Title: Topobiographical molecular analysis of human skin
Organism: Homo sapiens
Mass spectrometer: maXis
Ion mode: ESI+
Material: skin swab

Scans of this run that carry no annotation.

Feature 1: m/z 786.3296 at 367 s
<mz_values>91.053 105.035 143.088 160.988 163.073 173.088 179.001 343.149 362.118 401.146 444.095 445.099 448.083 462.107 463.113 464.103 577.231 613.689</mz_values>
<intensity_values>7 23 9 12 16 7 9 8 8 7 93 34 9 100 17 10 8 8</intensity_values>

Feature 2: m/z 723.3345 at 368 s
<mz_values>381.109 382.113 383.109</mz_values>
<intensity_values>100 39 15</intensity_values>

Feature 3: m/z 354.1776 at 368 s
<mz_values>77.030 95.046 105.032 106.035 107.044 145.102 163.076 164.075 193.121 237.145 293.116 294.130 303.236 320.208 334.674</mz_values>
<intensity_values>14 13 100 19 15 12 44 12 14 13 42 13 12 12 12</intensity_values>

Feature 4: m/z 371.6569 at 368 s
<mz_values>85.081 105.034 106.037 147.121 152.987 163.075 164.078 191.016 209.012 235.006 268.268 293.031 297.058 299.006 305.213 309.091 310.093 370.113</mz_values>
<intensity_values>5 67 10 5 7 74 10 7 5 9 5 6 6 6 6 7 11 100</intensity_values>

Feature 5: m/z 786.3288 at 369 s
<mz_values>95.011 105.031 160.985 163.073 177.109 180.006 340.071 444.096 445.096 445.242 445.288 446.099 448.095 462.106 463.112 464.116 614.733 769.441</mz_values>
<intensity_values>8 14 9 16 8 10 8 100 24 7 9 14 8 89 15 11 8 8</intensity_values>

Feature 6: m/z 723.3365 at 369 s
<mz_values>381.109 382.111 383.110 548.286</mz_values>
<intensity_values>100 32 18 5</intensity_values>

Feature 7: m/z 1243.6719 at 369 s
<mz_values>179.086 207.114 303.209 441.283 501.290 502.320 561.324 562.328 883.416 1003.429 1004.450 1063.481 1064.468 1123.479 1124.496 1183.510 1184.515 1239.560</mz_values>
<intensity_values>36 33 35 30 28 35 33 28 56 39 28 46 33 100 46 80 28 32</intensity_values>

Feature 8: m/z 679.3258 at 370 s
<mz_values>337.104 338.106 365.136 366.139</mz_values>
<intensity_values>41 5 100 24</intensity_values>

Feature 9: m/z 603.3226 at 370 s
<mz_values>243.165 261.108 262.113 263.111 337.094 365.135 366.141</mz_values>
<intensity_values>4 28 5 5 4 100 20</intensity_values>

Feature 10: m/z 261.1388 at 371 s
<mz_values>109.101 123.116 139.068 145.102 147.114 149.137 165.163 173.133 189.131 203.207 207.134 209.150 225.127 245.222</mz_values>
<intensity_values>100 54 85 85 92 89 69 73 89 92 77 77 81 100</intensity_values>

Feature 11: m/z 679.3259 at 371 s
<mz_values>337.106 338.108 365.137 366.137</mz_values>
<intensity_values>28 9 100 25</intensity_values>

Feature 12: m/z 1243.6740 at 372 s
<mz_values>220.120 399.180 441.287 525.287 621.342 622.339 824.409 883.418 945.436 1003.443 1063.462 1123.485 1124.492 1183.523 1184.521 1185.542 1239.569 1241.618</mz_values>
<intensity_values>50 58 39 41 45 43 58 39 49 47 47 70 59 91 100 55 54 50</intensity_values>

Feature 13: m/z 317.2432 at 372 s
<mz_values>105.033 106.039 127.073 129.060 133.096 149.059 150.063 151.066 153.168 161.133 176.089 181.161 219.215 245.231 246.231 263.235 273.237 315.328</mz_values>
<intensity_values>46 8 8 8 9 100 26 9 9 9 8 9 9 10 12 17 9 9</intensity_values>

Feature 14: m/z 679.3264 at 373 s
<mz_values>337.105 338.105 365.136 366.139</mz_values>
<intensity_values>48 11 100 26</intensity_values>

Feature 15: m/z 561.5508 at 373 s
<mz_values>107.088 133.100 135.114 140.078 143.107 163.113 173.125 215.180 251.113 251.162 307.266 319.220 365.141 411.744 449.349 498.509 559.321 559.861</mz_values>
<intensity_values>50 100 62 54 85 56 52 56 54 65 65 62 81 52 69 54 56 52</intensity_values>

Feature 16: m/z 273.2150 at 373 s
<mz_values>105.032 105.068 133.105 142.080 143.085 158.106 171.119 182.113 197.133 198.138 201.998 210.099 225.126 240.149 250.305 255.174 259.140 271.321</mz_values>
<intensity_values>21 15 20 17 18 19 23 20 55 17 17 27 58 18 20 100 16 16</intensity_values>

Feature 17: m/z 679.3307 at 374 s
<mz_values>337.104 338.105 365.135 366.138 367.140</mz_values>
<intensity_values>34 11 100 19 6</intensity_values>

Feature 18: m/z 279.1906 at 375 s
<mz_values>93.034 109.099 121.030 149.023 150.027 223.098 245.225 259.204 263.240</mz_values>
<intensity_values>5 5 13 100 11 9 5 5 6</intensity_values>

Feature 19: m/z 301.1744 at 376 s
<mz_values>101.056 111.104 113.060 147.126 205.204 210.051 219.194 229.158 245.079 245.223 247.170 249.237 264.235 267.236 275.157 283.022 292.350 299.128</mz_values>
<intensity_values>45 45 43 47 41 43 39 43 100 49 43 41 37 41 90 43 41 45</intensity_values>

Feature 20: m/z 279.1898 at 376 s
<mz_values>121.030 149.024 150.026 167.032 189.161 219.212 245.229 263.230</mz_values>
<intensity_values>9 100 15 4 9 5 10 6</intensity_values>

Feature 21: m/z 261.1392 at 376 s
<mz_values>109.101 121.098 127.006 131.084 133.103 227.158 230.185 234.102 242.153 245.207 248.130 248.889 249.049 257.070 257.153</mz_values>
<intensity_values>84 84 88 84 80 88 92 76 88 80 92 80 88 92 100</intensity_values>

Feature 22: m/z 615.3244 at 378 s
<mz_values>160.997 227.200 261.109 337.105 338.108 595.389 596.403 597.422 612.468 612.910 613.406</mz_values>
<intensity_values>6 16 4 100 17 5 5 4 6 5 4</intensity_values>

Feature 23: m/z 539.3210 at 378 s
<mz_values>115.079 121.065 131.074 149.015 173.151 180.010 210.112 223.172 241.155 259.092 261.111 262.112 265.133 271.098 430.281 480.494 507.489 519.318</mz_values>
<intensity_values>6 7 7 7 6 6 6 7 7 9 100 29 9 9 9 8 7 8</intensity_values>

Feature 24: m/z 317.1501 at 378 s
<mz_values>105.033 107.073 133.087 137.096 139.110 144.095 149.060 150.065 151.103 157.959 163.143 177.098 187.062 235.055 244.100 293.033 297.062 308.103</mz_values>
<intensity_values>45 6 5 6 7 5 100 20 5 7 5 6 6 6 6 6 9 6</intensity_values>

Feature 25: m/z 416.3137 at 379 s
<mz_values>124.991 151.095 161.075 191.111 207.205 249.005 258.252 274.174 293.200 297.182 305.185 318.978 319.283 320.285 381.419 413.284 414.392 416.315</mz_values>
<intensity_values>7 25 6 6 6 6 6 6 6 7 7 6 100 36 8 7 11 8</intensity_values>

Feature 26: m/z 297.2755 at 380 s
<mz_values>95.085 109.100 121.102 123.116 127.114 135.117 153.124 155.142 169.123 170.125 197.152 209.151 233.228 251.234 261.218 277.216 279.231 280.236</mz_values>
<intensity_values>9 17 12 19 12 13 9 16 100 16 10 11 9 16 12 10 58 22</intensity_values>

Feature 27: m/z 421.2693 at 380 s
<mz_values>112.095 144.076 177.124 204.021 224.942 227.201 239.150 253.126 263.235 303.697 313.044 315.239 329.179 341.184 341.266 342.270 389.236 419.279</mz_values>
<intensity_values>13 10 9 9 12 12 16 9 10 12 10 10 11 10 100 30 11 12</intensity_values>

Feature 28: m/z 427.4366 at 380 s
<mz_values>324.281 324.326 325.330 326.339 404.202 425.296</mz_values>
<intensity_values>6 100 39 5 4 6</intensity_values>

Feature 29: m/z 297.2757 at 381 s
<mz_values>95.087 105.034 109.101 113.059 121.102 123.115 147.119 153.127 155.108 169.122 170.125 233.228 243.208 251.234 257.246 261.221 279.231 280.238</mz_values>
<intensity_values>24 13 33 14 22 33 25 22 15 100 27 14 16 30 20 36 96 24</intensity_values>

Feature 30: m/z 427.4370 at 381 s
<mz_values>100.986 109.099 147.111 177.056 191.059 199.123 221.139 232.138 320.945 324.325 325.330 326.334 329.201 335.158 350.182 360.221 388.202 404.166</mz_values>
<intensity_values>5 5 5 5 5 5 5 5 5 100 29 8 6 5 5 6 5 6</intensity_values>

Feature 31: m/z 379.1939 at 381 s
<mz_values>113.093 117.940 125.104 135.113 168.928 179.000 183.102 195.056 195.120 207.071 227.140 241.133 262.093 285.224 315.702 331.159 339.204 365.208</mz_values>
<intensity_values>78 100 96 89 78 81 100 93 89 85 78 85 96 78 100 89 81 85</intensity_values>

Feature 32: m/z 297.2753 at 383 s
<mz_values>121.101 135.115 137.135 141.126 153.127 169.158 183.138 184.142 209.150 233.226 251.236 252.242 261.221 279.230</mz_values>
<intensity_values>7 4 5 8 6 28 100 12 5 6 55 17 5 20</intensity_values>

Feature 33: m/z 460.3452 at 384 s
<mz_values>107.083 133.090 139.078 155.099 172.942 177.106 188.105 195.124 199.126 221.139 283.119 287.151 315.184 363.309 364.314 365.319 441.326 458.415</mz_values>
<intensity_values>6 7 6 6 6 6 7 21 10 15 7 6 15 100 17 11 6 6</intensity_values>

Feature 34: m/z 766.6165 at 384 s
<mz_values>111.108 119.083 135.078 141.069 145.102 221.139 231.140 319.230 351.187 369.224 401.851 451.323 454.370 561.282 673.383 729.454 749.508 750.514</mz_values>
<intensity_values>20 43 21 20 21 24 23 41 23 21 23 21 22 24 22 23 100 22</intensity_values>

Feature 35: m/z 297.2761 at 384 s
<mz_values>109.101 121.100 135.117 137.133 153.091 153.127 167.106 169.159 181.123 183.138 233.225 234.228 243.209 251.237 252.240 261.222 279.232 280.233</mz_values>
<intensity_values>12 14 15 15 16 82 15 13 16 29 39 21 21 19 20 39 100 25</intensity_values>

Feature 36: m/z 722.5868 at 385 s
<mz_values>117.069 177.103 221.139 247.208 291.222 313.868 336.014 365.134 366.135 379.150 395.147 436.710 572.245 705.481 706.483 707.465 714.442 718.465</mz_values>
<intensity_values>15 15 19 29 14 15 15 58 14 100 15 19 15 26 26 15 17 16</intensity_values>

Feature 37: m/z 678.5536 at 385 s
<mz_values>93.072 133.085 177.113 291.231 335.222 335.250 337.104 338.110 339.713 365.135 366.136 367.139 380.161 431.292 475.891 661.456 662.451 663.457</mz_values>
<intensity_values>4 5 4 8 5 4 44 9 5 100 10 6 4 4 4 28 8 5</intensity_values>

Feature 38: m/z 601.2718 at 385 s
<mz_values>105.034 109.103 133.082 166.091 261.110 265.169 267.171 294.830 365.138 365.197 366.138 386.855 503.320 503.364 593.914 594.420 594.908 596.424</mz_values>
<intensity_values>25 11 18 11 29 11 16 12 100 15 15 11 11 11 25 16 14 16</intensity_values>

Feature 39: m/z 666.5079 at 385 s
<mz_values>123.077 125.000 146.069 184.072 199.129 227.236 243.151 279.205 365.143 410.192 546.881 659.941 660.452 661.467 663.402 663.463 664.462 664.928</mz_values>
<intensity_values>18 41 20 57 17 17 19 17 43 19 19 31 22 18 21 100 28 19</intensity_values>

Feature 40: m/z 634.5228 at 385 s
<mz_values>109.098 133.087 157.100 247.208 291.236 319.221 320.222 335.259 337.106 338.109 339.153 491.274 492.291 535.747 617.422 618.430 631.427 632.434</mz_values>
<intensity_values>28 44 15 22 21 23 21 21 100 36 23 19 20 16 61 30 21 20</intensity_values>

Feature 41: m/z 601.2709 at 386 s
<mz_values>102.070 134.092 155.101 164.110 177.111 250.082 261.109 337.110 363.201 363.247 365.136 366.136 367.148 411.357 593.913 594.412 596.400 596.894</mz_values>
<intensity_values>7 8 7 7 20 8 42 9 8 9 100 16 13 9 28 16 12 7</intensity_values>

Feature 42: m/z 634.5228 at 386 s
<mz_values>133.086 144.067 199.112 235.143 247.207 255.123 256.165 291.235 315.163 320.749 337.111 353.838 491.290 565.832 607.361 617.426 618.432 631.414</mz_values>
<intensity_values>31 18 18 20 19 19 18 23 19 21 84 20 25 19 20 100 29 21</intensity_values>

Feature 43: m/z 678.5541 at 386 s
<mz_values>121.062 247.203 337.105 338.106 339.110 363.254 365.135 365.235 366.138 367.139 380.152 661.454 662.463 663.442</mz_values>
<intensity_values>5 5 44 10 5 6 100 5 23 5 4 22 5 5</intensity_values>

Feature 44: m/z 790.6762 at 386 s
<mz_values>89.060 119.089 133.087 173.115 227.232 256.108 381.877 387.180 475.136 543.279 581.279 581.581 655.909 693.802 771.532 773.559 787.446 788.568</mz_values>
<intensity_values>18 20 35 19 19 22 18 18 21 18 22 23 19 18 23 31 22 100</intensity_values>

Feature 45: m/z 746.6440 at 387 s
<mz_values>133.057 133.088 188.102 293.262 309.195 335.271 422.672 428.217 508.745 529.336 578.273 580.800 708.502 729.536 730.533 731.555 744.477 744.542</mz_values>
<intensity_values>19 45 18 23 23 23 19 19 23 22 20 23 28 83 38 31 21 100</intensity_values>

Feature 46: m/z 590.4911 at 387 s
<mz_values>91.061 133.086 138.097 167.106 177.112 219.118 221.138 233.069 265.160 268.205 273.220 326.849 447.261 494.791 573.399 574.404 587.366 587.906</mz_values>
<intensity_values>19 48 19 24 43 20 32 23 22 19 29 21 31 19 100 74 23 19</intensity_values>

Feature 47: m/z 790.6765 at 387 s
<mz_values>133.066 155.061 217.095 256.127 315.289 349.182 397.248 469.562 476.259 481.232 546.914 584.337 625.219 692.091 771.543 773.566 774.565 788.580</mz_values>
<intensity_values>23 23 25 23 23 23 25 25 25 25 29 26 26 24 30 68 35 100</intensity_values>

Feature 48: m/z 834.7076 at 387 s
<mz_values>109.101 117.093 161.062 177.115 219.115 305.182 356.311 395.352 407.129 408.189 605.412 623.296 624.846 648.232 671.238 815.589 817.576 832.598</mz_values>
<intensity_values>22 22 19 24 33 20 21 20 21 20 21 22 24 21 20 25 22 100</intensity_values>

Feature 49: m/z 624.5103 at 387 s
<mz_values>102.066 157.088 279.158 337.104 377.210 416.206 436.328 457.210 494.313 504.725 505.332 535.792 592.411 605.877 615.935 622.309 622.391 622.887</mz_values>
<intensity_values>20 18 18 24 36 17 26 17 20 17 19 19 17 20 37 21 100 29</intensity_values>

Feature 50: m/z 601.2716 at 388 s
<mz_values>133.085 199.122 221.134 232.131 243.150 261.112 295.691 299.237 365.135 366.144 494.807 589.894 593.917 594.423 594.909 596.395 597.897 598.404</mz_values>
<intensity_values>52 48 31 45 25 60 25 25 100 29 26 24 73 39 45 28 26 29</intensity_values>

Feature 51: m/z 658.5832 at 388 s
<mz_values>133.084 174.076 177.110 221.137 230.149 309.189 365.133 453.334 459.271 511.336 562.800 566.296 568.842 639.481 641.483 642.484 656.422 656.494</mz_values>
<intensity_values>27 17 24 22 16 24 36 19 36 19 18 16 19 18 69 100 25 67</intensity_values>

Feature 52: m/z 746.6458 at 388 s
<mz_values>105.030 117.091 133.086 139.031 151.071 161.118 177.115 227.247 309.188 484.290 703.973 709.375 714.936 728.527 729.535 730.544 744.546 744.969</mz_values>
<intensity_values>39 37 29 21 21 23 35 22 29 22 22 23 24 27 43 37 100 23</intensity_values>

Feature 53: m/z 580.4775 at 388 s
<mz_values>105.032 133.084 149.059 150.061 163.076 177.112 221.123 267.166 301.266 341.101 494.300 571.901 572.404 572.902 574.383 574.883 578.366 578.863</mz_values>
<intensity_values>22 19 64 18 100 26 18 17 19 42 18 77 47 21 30 23 81 48</intensity_values>

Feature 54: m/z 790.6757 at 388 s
<mz_values>127.073 161.118 197.016 220.134 248.152 266.171 271.268 280.236 428.946 458.128 474.764 488.887 535.571 761.860 764.370 773.561 774.568 788.571</mz_values>
<intensity_values>15 14 14 15 14 14 20 14 15 15 17 16 18 15 18 55 21 100</intensity_values>

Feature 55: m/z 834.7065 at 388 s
<mz_values>90.067 111.121 133.085 147.114 177.114 203.025 240.075 280.935 301.718 310.243 531.255 568.868 615.202 696.597 815.579 817.592 818.594 832.596</mz_values>
<intensity_values>25 19 24 21 20 34 22 21 20 23 26 23 25 20 35 48 25 100</intensity_values>

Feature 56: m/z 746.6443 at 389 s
<mz_values>133.085 159.075 171.103 221.135 265.173 309.184 337.098 353.215 360.874 481.241 483.368 547.339 627.354 657.376 727.518 729.536 730.534 744.545</mz_values>
<intensity_values>36 17 16 29 22 18 17 26 20 16 23 17 17 17 18 61 24 100</intensity_values>

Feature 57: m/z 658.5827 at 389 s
<mz_values>133.085 174.079 177.111 232.129 265.170 289.690 315.292 316.292 319.229 365.132 366.141 397.248 459.277 626.887 639.466 641.482 642.482 656.495</mz_values>
<intensity_values>55 22 20 18 20 20 27 23 18 52 27 19 42 25 48 89 41 100</intensity_values>

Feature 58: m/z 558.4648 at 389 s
<mz_values>124.081 133.085 177.110 244.156 261.110 375.194 413.291 479.268 516.324 518.419 549.887 550.387 550.888 552.369 552.867 556.349 556.441 556.849</mz_values>
<intensity_values>50 50 19 21 24 26 21 21 28 19 100 77 32 45 21 43 19 75</intensity_values>

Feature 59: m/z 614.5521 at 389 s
<mz_values>133.084 177.108 183.207 208.154 221.140 250.180 265.165 319.224 320.756 371.217 415.256 589.119 595.446 596.434 597.457 598.458 599.470 612.474</mz_values>
<intensity_values>47 24 18 17 32 15 39 18 16 17 53 16 39 20 80 56 18 100</intensity_values>

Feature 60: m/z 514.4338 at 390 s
<mz_values>133.085 199.126 221.136 289.170 406.756 414.762 417.733 497.355 505.861 506.364 506.859 507.374 508.341 508.846 509.336 511.349 512.326 512.819</mz_values>
<intensity_values>44 10 10 9 11 20 9 9 100 65 17 9 42 30 11 9 37 9</intensity_values>
